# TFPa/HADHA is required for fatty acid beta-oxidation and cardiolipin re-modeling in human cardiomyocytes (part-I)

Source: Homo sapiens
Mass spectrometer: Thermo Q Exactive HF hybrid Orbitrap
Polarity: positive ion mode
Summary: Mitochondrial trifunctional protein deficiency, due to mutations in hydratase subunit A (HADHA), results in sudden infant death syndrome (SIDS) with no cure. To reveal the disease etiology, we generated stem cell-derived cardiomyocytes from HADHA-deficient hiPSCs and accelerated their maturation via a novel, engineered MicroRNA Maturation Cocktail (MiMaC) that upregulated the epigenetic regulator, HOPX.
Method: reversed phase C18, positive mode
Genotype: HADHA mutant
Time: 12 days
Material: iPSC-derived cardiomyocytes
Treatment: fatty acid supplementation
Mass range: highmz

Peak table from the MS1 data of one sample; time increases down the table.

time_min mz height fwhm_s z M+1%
6.52 1565.234 3.1e6 4 1 108
6.53 1460.142 1.8e6 4 1 90
6.54 1242.004 7.3e5 5 2 150
6.55 1626.361 3.4e7 4 1 107
6.55 1543.251 8.1e6 4 1 96
6.55 1611.277 4.7e6 4 1 102
6.55 1648.343 3.7e6 5 1 118
6.55 1517.236 2.4e6 4 1 100
6.55 1528.168 1.8e6 4 1 83
6.55 1633.255 1.3e6 5 1 106
6.55 1648.848 6.8e5 4 1 70
6.56 1600.347 2.1e7 4 1 105
6.56 1574.334 3.5e6 4 1 106
6.56 1585.263 1.6e6 4 1 100
6.56 1593.269 1.1e6 5 1 139
6.56 1569.267 1.0e6 5 1 98
6.56 1619.286 8.4e5 5 1 96
6.56 1635.841 6.8e5 4 1 81
6.59 1622.330 2.7e6 5 1 114
6.59 1604.312 2.2e6 2 1 49
6.59 1630.329 1.6e6 2 1 54
6.59 1228.997 8.1e5 4 2 155
6.60 1596.302 9.9e5 7 1 89
6.79 1212.037 2.4e6 4 1 86
6.79 1262.051 2.2e6 3 1 88
6.79 1312.067 8.5e5 3 1 92
6.82 1340.887 2.5e6 5 - -
6.82 1238.047 1.1e6 3 1 88
6.82 1261.103 7.9e5 3 1 61
6.82 1288.062 7.0e5 3 1 96
6.85 1339.884 3.3e6 5 - -
6.85 1341.890 1.1e6 5 1 33
6.85 1361.865 8.0e6 4 1 76
6.85 1237.101 2.1e6 3 1 75
6.85 1264.061 1.7e6 3 1 86
6.86 1564.206 2.2e6 3 1 96
6.86 1586.187 9.9e5 4 1 105
7.22 1652.380 1.5e6 3 1 112
7.22 1630.398 7.7e5 3 1 108
7.37 1216.068 1.6e7 4 1 83
7.41 1242.082 2.2e6 3 1 86
7.46 1293.162 1.3e6 2 1 89
7.49 1318.235 6.0e6 3 1 90
7.50 1292.220 3.9e6 2 1 84
7.52 1266.204 8.2e5 4 1 75
8.02 1267.175 2.4e6 3 1 89
8.02 1272.130 6.1e7 5 1 85
8.02 1330.086 1.7e6 5 1 95
8.13 1298.204 8.1e5 4 - -
8.14 1322.269 1.2e6 3 1 97
8.14 1297.201 9.1e5 4 - -
8.81 1467.925 1.9e6 3 1 87
8.81 1489.910 1.2e6 4 1 85
8.81 1397.948 8.0e5 7 1 74
8.81 1414.976 7.1e5 8 1 89
8.85 1423.964 9.1e6 6 1 89
8.85 1440.991 9.0e6 6 1 89
8.85 1445.946 6.3e6 6 1 86
8.85 1491.007 3.0e6 6 1 89
8.85 1495.957 2.8e6 6 1 72
8.87 1426.974 1.2e6 6 - -
8.88 1449.767 7.7e5 4 - -
8.89 1467.007 1.4e8 5 1 90
8.89 1449.981 1.3e8 5 1 89
8.89 1471.959 6.8e7 6 1 88
8.89 1496.040 3.4e6 4 1 43
8.89 1537.083 2.0e6 4 1 97
8.89 1488.934 1.3e6 7 1 53
8.89 1468.228 7.3e5 5 1 43
8.89 1467.792 7.3e5 4 - -
8.91 1487.932 1.4e6 7 - -
8.95 1493.936 3.1e6 11 1 104
8.95 1494.443 1.2e6 7 2 266
8.99 1475.993 9.1e6 4 1 89
8.99 1497.975 6.2e6 4 1 93
8.99 1515.926 1.3e6 10 1 113
9.00 1493.021 1.0e7 4 1 87
9.00 1519.956 1.5e6 5 1 85
9.01 1542.945 6.8e5 7 1 50
9.16 1469.940 7.5e5 3 1 103
9.18 1444.010 4.0e6 7 - -
9.18 1494.026 2.4e6 6 - -
9.18 1427.986 2.0e6 7 - -
9.18 1519.036 9.8e5 10 1 93
9.21 1425.979 4.6e6 7 1 87
9.21 1443.007 4.4e6 7 - -
9.21 1447.962 3.2e6 7 1 89
9.21 1495.953 2.9e6 9 1 105
9.21 1445.014 1.8e6 6 1 35
9.24 1469.022 6.6e7 4 1 90
9.24 1451.996 6.3e7 4 1 91
9.24 1473.975 4.1e7 4 1 94
9.24 1517.941 1.3e6 12 1 92
9.24 1496.460 1.1e6 7 1 46
9.24 1489.944 8.2e5 4 1 88
9.24 1507.450 7.2e5 8 - -
9.25 1499.990 6.1e6 7 - -
9.25 1497.042 4.5e6 7 1 36
9.25 1502.000 3.2e6 7 1 45
9.28 1478.008 1.0e7 7 1 87
9.28 1495.037 1.0e7 7 1 85
9.28 1500.994 5.6e6 7 - -
9.33 1521.969 1.3e6 7 1 90
9.33 1543.957 7.2e5 6 1 102
9.42 1521.053 8.7e5 7 1 87
9.42 1505.028 8.6e5 15 - -
9.42 1526.008 7.4e5 6 1 95
9.54 1427.995 2.4e6 6 1 91
9.55 1445.023 2.2e6 6 1 85
9.55 1449.978 1.7e6 7 1 87
9.56 1471.038 1.8e7 4 1 91
9.56 1454.012 1.9e7 4 1 87
9.56 1475.991 1.2e7 5 1 88
9.56 1497.968 2.5e6 7 1 117
9.56 1519.956 1.6e6 7 1 97
9.56 1498.475 7.1e5 6 1 62
9.56 1520.458 6.7e5 5 2 235
9.58 1497.053 6.6e6 6 1 84
9.58 1480.025 6.6e6 6 1 88
9.58 1502.006 3.7e6 7 1 86
9.62 1523.984 1.0e6 9 1 88
9.86 1430.011 1.7e6 6 1 90
9.86 1447.038 1.6e6 6 1 85
9.86 1479.011 1.5e6 7 1 76
9.86 1451.993 9.7e5 8 1 81
9.86 1806.478 8.5e5 5 1 130
9.86 1780.462 7.8e5 4 1 127
9.86 1499.986 7.3e5 6 1 92
9.87 1456.026 3.8e6 5 1 88
9.87 1473.053 3.8e6 5 1 85
9.87 1478.007 1.7e6 7 - -
9.91 1499.068 1.3e6 7 1 77
9.91 1482.041 1.3e6 8 1 84
9.91 1730.446 8.4e5 5 1 121
9.91 1504.022 7.5e5 7 1 84
9.97 1680.431 9.5e5 4 1 120
9.97 1783.481 7.7e5 5 - -
9.98 1706.446 1.4e6 4 1 119
10.00 1732.462 1.8e6 4 1 117
10.00 1758.477 1.6e6 5 - -
10.02 1759.481 1.9e6 4 1 59
10.08 1809.497 6.7e5 11 - -
10.19 1475.068 7.7e5 9 - -
10.19 1862.539 6.8e5 9 - -
10.22 1458.041 7.8e5 9 1 84
10.23 1758.478 1.4e6 4 1 127
10.25 1810.509 3.1e6 5 1 125
10.25 1784.494 2.9e6 4 1 123
10.25 1836.524 1.9e6 6 1 129
10.25 1863.543 9.2e5 9 1 65
10.27 1682.445 6.9e5 3 1 114
10.28 1708.462 1.7e6 4 1 125
10.30 1734.477 2.2e6 4 1 121
10.31 1632.430 1.9e6 3 1 111
10.31 1760.489 1.7e6 8 1 121
10.32 1658.446 3.4e6 3 1 116
10.32 1787.510 1.4e6 6 - -
10.32 1653.491 1.0e6 3 1 120
10.34 1684.461 5.3e6 4 1 121
10.34 1679.507 2.0e6 3 1 116
10.36 1736.493 8.1e6 4 1 119
10.36 1710.477 8.0e6 3 1 122
10.36 1705.523 3.0e6 3 1 119
10.37 1731.538 2.7e6 4 1 123
10.39 1762.508 5.8e6 5 1 120
10.39 1757.554 2.1e6 4 1 119
10.41 1839.543 1.2e6 4 - -
10.41 1783.569 8.8e5 6 1 122
10.43 1788.523 4.1e6 6 1 121
10.43 1838.539 9.2e5 5 - -
10.55 1841.559 3.3e6 10 1 66
10.55 1866.571 1.8e6 9 - -
10.57 1814.540 2.4e6 15 1 126
10.57 1840.556 2.7e6 10 - -
10.57 1867.574 2.4e6 9 1 64
10.57 1843.566 1.0e6 11 - -
10.59 1892.586 6.7e5 9 - -
10.63 1893.590 9.1e5 8 - -
10.68 1764.521 3.0e6 2 1 126
10.68 1738.505 1.7e6 2 1 121
10.69 1662.476 2.9e6 4 1 114
10.69 1790.538 2.2e6 3 1 124
10.69 1759.570 1.2e6 3 1 126
10.69 1817.556 1.1e6 6 - -
10.69 1785.585 8.7e5 4 1 127
10.70 1692.505 7.6e5 5 - -
10.72 1714.508 1.3e7 4 1 120
10.72 1688.492 7.9e6 4 1 119
10.72 1683.538 7.5e6 4 1 115
10.72 1657.522 2.5e6 4 1 109
10.72 1319.234 2.2e6 4 1 99
10.73 1735.569 1.2e7 4 1 121
10.73 1709.554 1.2e7 4 1 124
10.74 1740.523 1.4e7 5 1 124
10.74 1293.218 7.4e5 4 1 97
10.74 1761.584 6.9e6 5 1 127
10.77 1766.539 1.1e7 5 1 125
10.77 1787.600 3.2e6 4 1 125
10.77 1765.606 6.8e5 4 - -
10.79 1792.555 6.5e6 4 1 123
10.79 1818.571 2.4e6 8 1 120
10.79 1813.616 7.8e5 9 1 125
10.88 1844.587 2.2e6 5 1 133
10.91 1870.603 1.6e6 7 1 132
10.92 1777.565 6.9e5 5 - -
10.93 1896.619 1.0e6 6 1 129
11.07 1820.584 6.7e5 3 1 131
11.09 1770.570 9.6e6 5 - -
11.09 1744.555 8.9e6 5 1 122
11.09 1718.539 4.2e6 4 1 120
11.09 1714.588 4.1e6 3 - -
11.09 1773.580 3.4e6 5 1 36
11.09 1692.523 8.3e5 4 1 115
11.10 1771.574 1.2e7 5 1 64
11.10 1765.616 7.1e6 4 1 125
11.10 1739.601 7.1e6 4 1 121
11.10 1713.585 3.5e6 3 - -
11.10 1715.592 2.5e6 3 1 44
11.12 1792.634 5.2e6 5 1 66
11.14 1791.631 4.3e6 4 - -
11.14 1817.646 1.4e6 5 1 126
11.14 1796.585 6.8e6 5 1 128
11.14 1822.600 2.6e6 6 1 128
11.14 1848.617 8.0e5 4 - -
11.17 1849.621 1.0e6 4 1 65
11.21 1380.253 1.2e6 3 1 100
11.21 1375.298 8.9e5 3 1 99
11.26 1686.551 9.7e5 4 1 115
11.26 1780.593 9.2e5 4 1 125
11.26 1660.535 7.4e5 4 1 116
11.26 1806.608 7.0e5 4 1 129
11.45 1826.634 2.0e6 4 1 128
11.45 1852.649 1.2e6 4 1 132
11.46 1800.619 2.5e6 4 1 126
11.46 1796.668 1.2e6 4 1 65
11.46 1821.680 7.8e5 4 1 124
11.48 1774.604 1.7e6 4 1 123
11.48 1795.665 9.3e5 4 - -
11.59 1436.311 3.3e7 6 1 110
11.60 1431.362 1.7e8 5 1 108
11.60 1414.334 1.1e7 5 1 104
11.60 1431.149 1.0e6 4 1 115
11.60 1432.574 9.3e5 5 1 64
11.64 1576.456 8.6e5 5 1 116
11.97 1489.223 9.0e5 2 1 107
12.05 1286.007 2.5e6 2 1 98
12.06 1281.055 8.4e6 2 1 96
12.06 1351.131 2.1e6 2 1 100
12.06 1365.147 7.2e5 2 1 109
12.15 1263.190 6.7e6 2 1 99
12.22 1331.252 2.8e7 2 1 106
12.22 1336.198 1.3e6 2 1 125
12.28 1399.315 1.6e7 2 1 109
12.28 1404.259 9.8e5 2 1 119
12.32 1467.378 4.5e6 2 1 116
12.36 1535.440 1.3e6 1 1 121
